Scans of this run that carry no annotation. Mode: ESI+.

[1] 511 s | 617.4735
184.891 7
221.119 14
226.952 12
230.127 7
290.933 9
317.206 11
335.218 52
357.268 8
615.398 10
617.470 100

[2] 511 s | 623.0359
289.953 14
393.966 25
413.973 19
455.984 22
475.989 27
477.989 41
540.006 100
558.016 36
620.465 15
623.031 79

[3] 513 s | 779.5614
146.982 8
184.073 29
184.879 3
200.954 4
243.192 3
526.250 4
577.524 5
639.424 3
777.528 3
779.565 100

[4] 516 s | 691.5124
171.062 1
184.073 2
216.946 1
226.948 2
279.241 1
284.813 2
341.207 1
621.438 2
689.494 1
691.513 100

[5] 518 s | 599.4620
200.955 52
264.270 21
299.052 40
300.062 23
312.330 38
313.314 25
319.222 25
597.392 27
597.444 32
599.465 100

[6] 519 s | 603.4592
184.889 2
188.064 3
199.098 2
317.157 2
600.467 3
601.174 4
601.211 2
601.358 3
601.479 3
603.459 100

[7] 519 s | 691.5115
168.062 2
184.073 3
200.951 2
216.921 2
226.948 3
284.815 2
331.167 2
352.803 2
621.437 3
691.511 100

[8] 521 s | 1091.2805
200.957 14
237.076 23
239.072 10
299.060 18
300.064 19
355.076 13
373.078 14
374.069 11
430.076 10
1091.291 100

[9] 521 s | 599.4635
158.962 56
200.954 100
226.951 87
299.061 32
311.271 53
319.221 81
340.356 52
559.298 27
596.374 32
596.591 34

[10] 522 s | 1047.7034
200.953 4
216.917 5
226.951 8
241.084 4
352.895 4
703.456 3
734.881 4
809.523 7
910.758 3
1047.702 100

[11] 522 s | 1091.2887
158.965 67
237.078 93
239.081 52
299.048 59
355.066 100
356.068 64
357.072 47
359.032 45
371.103 74
429.099 49

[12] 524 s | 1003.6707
200.956 4
216.923 3
226.946 9
294.935 3
386.857 3
524.814 4
809.534 3
1000.672 4
1001.704 4
1003.667 100

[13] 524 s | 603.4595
158.958 6
284.812 4
318.217 5
391.216 4
469.325 5
557.494 8
600.465 5
601.467 4
601.605 4
603.458 100

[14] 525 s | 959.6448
118.078 2
158.963 3
175.088 2
216.920 3
226.952 4
357.057 2
360.142 2
464.215 2
684.342 2
959.645 100

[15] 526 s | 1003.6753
146.985 5
158.965 10
200.952 9
226.948 20
326.926 6
379.184 4
420.788 6
573.494 5
1001.656 5
1003.675 100

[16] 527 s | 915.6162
97.101 3
158.967 3
226.941 5
352.795 2
404.926 3
469.339 11
470.334 4
912.699 3
913.660 3
915.618 100

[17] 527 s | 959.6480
161.091 4
164.916 4
200.958 6
216.929 4
218.911 4
226.950 10
270.979 3
320.868 3
956.631 4
959.653 100

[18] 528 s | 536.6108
162.036 3
184.892 4
200.954 4
249.158 4
284.323 6
298.352 5
311.282 4
354.814 4
469.348 4
536.612 100

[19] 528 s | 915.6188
158.963 4
200.952 6
216.910 3
226.948 7
244.979 4
362.915 3
469.302 3
469.334 7
590.313 4
915.617 100

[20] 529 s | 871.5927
149.135 2
176.948 2
184.079 2
200.941 4
226.950 10
304.908 2
429.332 2
430.325 2
869.609 2
871.596 100

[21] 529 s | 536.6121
184.883 5
199.065 3
256.255 3
264.264 5
284.328 4
298.352 5
312.349 4
363.800 4
534.505 3
536.611 100

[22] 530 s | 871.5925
119.091 2
145.096 2
158.966 2
176.066 2
200.955 6
206.905 2
216.907 2
226.953 3
808.499 2
871.598 100

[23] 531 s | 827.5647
158.965 3
167.059 4
184.074 4
226.953 2
239.093 3
252.877 3
299.060 3
355.059 3
825.565 3
827.569 100

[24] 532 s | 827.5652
158.968 5
184.071 11
226.942 3
239.092 4
285.001 3
299.064 3
352.792 4
355.076 8
385.302 3
827.564 100

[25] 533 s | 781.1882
167.057 1
184.076 2
223.061 1
299.062 2
355.075 2
356.068 1
357.061 2
359.035 1
361.025 1
781.188 100

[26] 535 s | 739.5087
167.052 9
200.954 4
226.958 4
239.094 6
299.057 12
300.050 4
359.033 11
737.514 5
737.561 4
739.513 100

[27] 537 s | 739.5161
135.003 10
140.066 7
167.063 7
216.926 8
226.952 9
299.022 6
299.053 10
359.025 11
737.523 7
739.514 100

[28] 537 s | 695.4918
135.005 16
158.965 78
200.945 26
216.927 100
221.926 15
226.951 96
302.821 19
311.297 49
352.810 24
364.872 19

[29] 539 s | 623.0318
216.923 22
226.953 24
311.293 36
340.345 24
393.969 31
475.977 21
477.987 39
540.002 94
558.021 41
623.030 100

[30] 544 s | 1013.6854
200.955 11
206.905 7
216.928 9
226.950 18
294.923 8
430.897 8
584.499 8
585.415 9
809.526 10
1013.691 100

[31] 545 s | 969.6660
158.962 3
200.914 3
200.963 5
216.913 2
226.951 17
270.977 3
294.928 4
362.923 3
430.908 4
969.665 100

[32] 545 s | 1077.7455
158.961 6
226.951 12
270.988 4
294.940 3
307.239 3
307.260 3
355.073 3
362.918 5
585.534 3
1077.748 100

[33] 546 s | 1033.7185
158.961 3
226.954 7
307.272 4
308.210 1
352.876 2
355.061 1
362.922 2
490.879 1
584.477 1
1033.722 100

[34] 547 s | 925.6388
158.961 5
200.953 5
216.928 5
226.947 17
268.966 2
352.898 3
446.894 3
584.498 3
923.655 3
925.637 100

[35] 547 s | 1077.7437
200.954 8
226.948 26
362.920 9
404.920 7
430.918 14
498.910 6
751.586 6
810.622 7
1076.228 8
1077.752 100

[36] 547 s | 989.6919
109.097 1
200.951 2
226.954 5
307.261 3
308.265 2
336.932 1
358.948 1
430.892 1
918.613 1
989.691 100

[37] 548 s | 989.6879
135.002 1
216.913 1
226.950 1
294.945 1
307.261 1
308.265 1
310.914 1
362.922 1
986.768 1
989.695 100

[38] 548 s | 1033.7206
135.009 2
226.949 5
296.918 2
307.245 2
362.917 2
558.851 2
948.610 2
1033.717 100

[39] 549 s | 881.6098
140.068 2
200.950 2
216.917 3
226.939 3
232.909 2
307.257 2
317.208 2
813.582 2
877.630 3
881.613 100

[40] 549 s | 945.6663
247.201 1
308.266 1
808.515 1
941.700 1
943.247 1
943.648 1
945.666 100

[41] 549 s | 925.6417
134.988 5
226.945 5
307.266 8
315.144 5
355.756 5
371.074 5
429.082 5
922.027 7
922.672 7
925.633 100

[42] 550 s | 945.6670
307.266 1
308.269 1
943.657 1
945.665 100

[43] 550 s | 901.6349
226.950 1
307.236 1
307.267 1
308.237 1
309.266 1
617.511 1
898.672 1
899.518 1
899.630 2
901.641 100

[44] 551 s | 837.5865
162.908 4
184.075 5
223.070 3
226.954 4
239.099 9
299.059 5
301.047 3
357.075 3
833.531 3
837.582 100

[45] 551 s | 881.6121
191.177 5
216.926 5
226.040 5
307.259 8
308.245 5
357.069 6
358.057 6
582.714 5
877.660 6
881.611 100

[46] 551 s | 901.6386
307.257 1
308.253 1
899.596 1
901.638 100

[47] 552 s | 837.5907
225.046 6
226.954 8
239.085 3
300.068 10
355.067 4
362.913 5
373.089 5
417.039 4
429.094 3
837.582 100

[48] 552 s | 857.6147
226.955 2
294.921 1
349.087 1
612.407 1
855.208 10
855.376 1
855.506 1
855.601 1
856.042 1
857.611 100

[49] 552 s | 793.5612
148.114 2
158.972 3
211.103 2
216.918 3
226.952 5
327.083 2
425.325 2
707.452 2
789.566 2
793.556 100

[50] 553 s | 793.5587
135.009 3
146.990 3
200.957 2
226.951 6
352.859 2
695.474 2
789.550 4
790.590 2
791.538 2
793.561 100

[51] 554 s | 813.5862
158.960 2
167.056 2
184.072 3
226.950 3
239.093 3
299.060 5
336.923 2
355.069 4
811.569 2
813.584 100

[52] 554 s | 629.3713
158.972 7
200.943 4
301.151 3
317.178 18
325.224 3
345.198 7
355.058 3
626.416 3
627.519 4
629.376 100

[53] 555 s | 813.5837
167.059 1
225.046 1
239.094 2
285.008 1
299.060 2
355.068 3
356.062 1
359.030 1
415.037 1
813.585 100

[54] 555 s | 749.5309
158.964 4
216.926 2
226.950 8
227.941 2
243.933 2
270.940 2
366.893 2
445.016 3
624.380 2
749.536 100

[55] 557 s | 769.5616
158.964 1
226.954 3
767.549 1
769.560 100

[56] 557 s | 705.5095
158.968 9
184.071 3
200.956 5
216.927 3
226.954 20
579.361 5
702.646 5
703.539 3
703.612 4
705.508 100

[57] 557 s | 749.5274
158.957 4
163.122 4
200.960 8
216.924 12
226.953 11
270.959 7
413.341 6
747.441 4
747.540 9
749.534 100

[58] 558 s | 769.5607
226.951 2
769.560 100

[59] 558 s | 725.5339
216.924 2
218.922 1
226.952 2
264.265 1
560.500 2
685.389 1
685.438 2
686.443 1
723.526 1
725.533 100

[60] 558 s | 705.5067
158.953 7
158.968 8
200.959 6
226.950 24
294.931 6
569.393 7
570.361 6
702.548 5
702.628 5
705.510 100

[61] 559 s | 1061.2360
223.062 14
226.952 21
299.065 15
355.063 26
356.069 27
359.031 15
371.104 11
373.095 22
560.492 12
1061.237 100

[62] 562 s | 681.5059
216.917 1
226.951 1
555.341 1
555.374 1
560.516 1
679.495 1
681.503 100

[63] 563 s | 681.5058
555.364 2
681.504 100

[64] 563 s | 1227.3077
299.063 4
355.055 8
356.062 4
357.072 7
359.028 4
371.103 8
373.096 4
429.087 4
1225.306 93
1227.304 100

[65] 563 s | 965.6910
133.087 4
158.962 3
216.918 4
226.949 11
283.266 7
294.905 3
359.011 3
548.980 3
961.665 5
965.688 100

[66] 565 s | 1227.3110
299.058 3
355.065 5
356.068 4
357.070 5
371.100 3
372.104 5
429.088 3
1225.089 3
1225.310 79
1227.309 100

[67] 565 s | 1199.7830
472.250 1
620.312 2
729.288 2
1063.235 2
1197.700 1
1197.770 3
1198.137 1
1199.780 100

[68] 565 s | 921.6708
226.933 2
284.277 3
294.940 2
641.388 2
918.175 2
919.682 2
921.663 100

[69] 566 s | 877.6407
226.946 1
275.141 1
283.227 1
285.010 1
325.182 2
359.045 1
814.517 1
873.687 1
875.595 1
877.640 100

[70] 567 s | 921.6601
283.263 5
284.204 2
285.271 2
464.963 2
921.669 100

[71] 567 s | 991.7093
216.927 4
226.957 4
309.267 3
319.214 3
323.209 3
684.382 3
987.761 3
989.715 3
991.703 100

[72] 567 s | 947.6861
216.927 1
226.951 1
243.922 1
310.281 3
336.906 1
605.426 1
877.591 1
877.645 1
945.657 1
947.682 100

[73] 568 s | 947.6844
119.088 1
200.955 1
309.266 1
310.280 2
877.655 1
878.621 1
909.658 1
945.624 2
945.701 1
947.678 100

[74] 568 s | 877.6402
135.003 1
284.267 2
285.258 1
327.214 1
472.897 1
808.521 1
808.568 1
875.548 1
875.631 1
877.637 100

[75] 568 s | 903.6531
158.946 1
158.969 3
226.949 5
294.948 1
309.260 2
430.915 1
901.365 1
901.617 3
901.662 5
903.652 100

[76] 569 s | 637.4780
109.107 3
111.038 3
158.964 4
176.070 3
226.912 3
226.950 18
231.108 3
311.293 4
637.478 100

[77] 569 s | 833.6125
158.967 3
167.055 3
226.948 7
239.092 3
283.259 3
299.060 5
355.057 4
355.075 4
356.069 2
833.613 100

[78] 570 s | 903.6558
216.921 1
226.952 4
294.927 1
309.262 1
310.285 1
354.307 1
560.497 1
901.586 1
901.663 2
903.656 100

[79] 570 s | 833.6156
158.968 2
167.058 2
226.955 5
239.094 4
283.262 2
299.057 3
355.066 5
359.029 2
415.034 2
833.612 100

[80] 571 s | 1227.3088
355.064 5
356.067 4
357.066 4
371.105 4
373.101 3
1225.305 81
1227.305 100

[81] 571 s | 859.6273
158.963 1
200.955 1
218.926 1
309.280 1
310.280 1
488.852 1
789.599 1
857.209 1
857.595 2
859.627 100

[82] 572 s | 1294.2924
467.102 33
541.120 100
542.118 54
543.113 37
615.142 27
729.151 31
731.150 20
1225.302 29
1226.304 40
1227.305 37

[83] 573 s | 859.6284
158.965 1
226.951 1
243.939 1
309.281 1
310.273 1
352.881 1
560.495 1
857.530 1
857.613 2
859.628 100

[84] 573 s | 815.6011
158.971 1
239.094 1
240.088 1
299.048 1
310.280 1
355.075 2
813.470 1
813.547 2
813.592 3
815.600 100

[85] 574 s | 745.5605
132.991 1
140.070 1
200.955 1
489.337 1
530.515 1
587.429 1
742.459 1
742.602 1
743.543 1
745.559 100

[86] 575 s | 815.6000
226.950 1
239.096 1
270.978 1
299.059 1
813.508 1
813.576 3
815.602 100

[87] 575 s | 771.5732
184.071 1
226.912 1
226.953 2
268.161 1
294.939 1
310.283 1
639.501 1
769.422 1
769.561 4
771.575 100

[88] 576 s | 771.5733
158.966 1
216.922 1
226.946 2
362.925 1
485.285 1
769.153 1
769.560 3
771.573 100

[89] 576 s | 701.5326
158.968 1
216.924 1
226.946 5
294.934 1
362.925 1
562.464 1
562.505 1
645.369 1
699.515 2
701.530 100

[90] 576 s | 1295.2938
467.100 31
541.118 100
542.121 52
543.115 30
615.140 26
729.148 27
1225.301 27
1226.321 30
1227.306 30
1228.306 27

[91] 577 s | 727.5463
226.956 3
242.168 1
320.862 1
561.501 1
681.562 1
685.441 4
686.398 1
686.434 2
725.543 8
727.546 100

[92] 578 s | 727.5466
184.075 1
216.919 1
226.952 2
511.220 1
685.355 1
685.430 2
686.424 1
687.449 1
725.533 4
727.548 100

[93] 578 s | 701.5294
158.965 4
172.037 1
190.921 1
226.953 8
562.527 1
563.525 1
615.420 1
645.338 1
699.459 1
701.531 100

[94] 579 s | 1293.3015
467.098 28
541.118 100
542.117 48
543.116 26
615.144 29
729.153 33
1225.297 25
1226.307 26
1227.308 29
1228.302 19

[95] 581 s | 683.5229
158.963 1
162.039 1
216.915 2
218.906 1
226.951 2
401.235 1
681.372 1
681.500 4
681.908 1
683.520 100

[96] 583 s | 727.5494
685.438 100
686.438 46
687.443 9
727.551 38

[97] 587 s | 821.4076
685.429 100
686.437 49
687.436 12

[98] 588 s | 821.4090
685.279 6
685.435 100
686.298 5
686.441 48
687.440 10

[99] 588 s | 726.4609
685.432 100
686.437 45
687.438 11

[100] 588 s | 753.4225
495.254 6
551.336 6
607.379 5
685.435 100
686.371 12
686.435 42
687.446 14

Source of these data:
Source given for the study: animalia
MS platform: maXis
Preparation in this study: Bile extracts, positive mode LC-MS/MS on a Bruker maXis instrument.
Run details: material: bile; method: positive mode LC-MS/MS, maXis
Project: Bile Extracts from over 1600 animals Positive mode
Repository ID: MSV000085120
